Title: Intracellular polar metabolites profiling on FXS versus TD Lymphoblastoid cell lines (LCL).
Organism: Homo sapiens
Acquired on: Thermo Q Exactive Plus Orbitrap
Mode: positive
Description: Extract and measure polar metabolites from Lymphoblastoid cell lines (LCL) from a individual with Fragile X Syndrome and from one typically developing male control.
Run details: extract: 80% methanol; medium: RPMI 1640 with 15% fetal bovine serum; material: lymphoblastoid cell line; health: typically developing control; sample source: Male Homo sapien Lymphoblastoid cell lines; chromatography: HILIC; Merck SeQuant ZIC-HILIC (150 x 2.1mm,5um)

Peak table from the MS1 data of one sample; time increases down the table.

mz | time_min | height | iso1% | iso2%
145.108 | 14.23 | 4.8e4 | - | -
238.898 | 14.23 | 2.3e4 | - | -
81.070 | 14.25 | 3.4e4 | - | -
103.095 | 14.25 | 3.3e4 | - | -
135.081 | 14.25 | 2.7e4 | - | -
252.144 | 14.25 | 2.6e4 | - | -
389.345 | 14.28 | 3.5e4 | - | -
241.179 | 14.28 | 2.5e4 | - | -
256.190 | 14.28 | 2.3e4 | - | -
259.963 | 14.28 | 1.8e4 | - | -
208.133 | 14.30 | 3.5e4 | - | -
212.087 | 14.30 | 3.3e4 | - | -
161.999 | 14.30 | 2.2e4 | - | -
126.128 | 14.30 | 2.1e4 | - | -
127.112 | 14.33 | 3.3e4 | - | -
187.108 | 14.33 | 3.0e4 | - | -
182.154 | 14.33 | 2.9e4 | - | -
152.100 | 14.33 | 2.5e4 | - | -
88.079 | 14.33 | 2.3e4 | - | -
187.144 | 14.33 | 2.1e4 | - | -
297.242 | 14.35 | 3.7e4 | - | -
219.989 | 14.35 | 3.1e4 | - | -
79.022 | 14.35 | 3.1e4 | - | -
377.229 | 14.35 | 2.5e4 | - | -
168.066 | 14.35 | 2.3e4 | - | -
205.086 | 14.35 | 2.2e4 | - | -
140.972 | 14.35 | 2.1e4 | - | -
710.078 | 14.42 | 4.6e4 | - | -
200.201 | 14.42 | 3.0e4 | - | -
222.149 | 14.42 | 2.9e4 | - | -
214.180 | 14.42 | 2.8e4 | - | -
203.184 | 14.42 | 2.5e4 | - | -
225.148 | 14.42 | 2.1e4 | - | -
239.932 | 14.45 | 4.2e4 | - | -
168.946 | 14.45 | 3.4e4 | - | -
155.082 | 14.45 | 2.8e4 | - | -
133.076 | 14.47 | 2.8e4 | - | -
237.169 | 14.47 | 2.7e4 | - | -
94.046 | 14.50 | 3.7e4 | - | -
210.149 | 14.50 | 3.1e4 | - | -
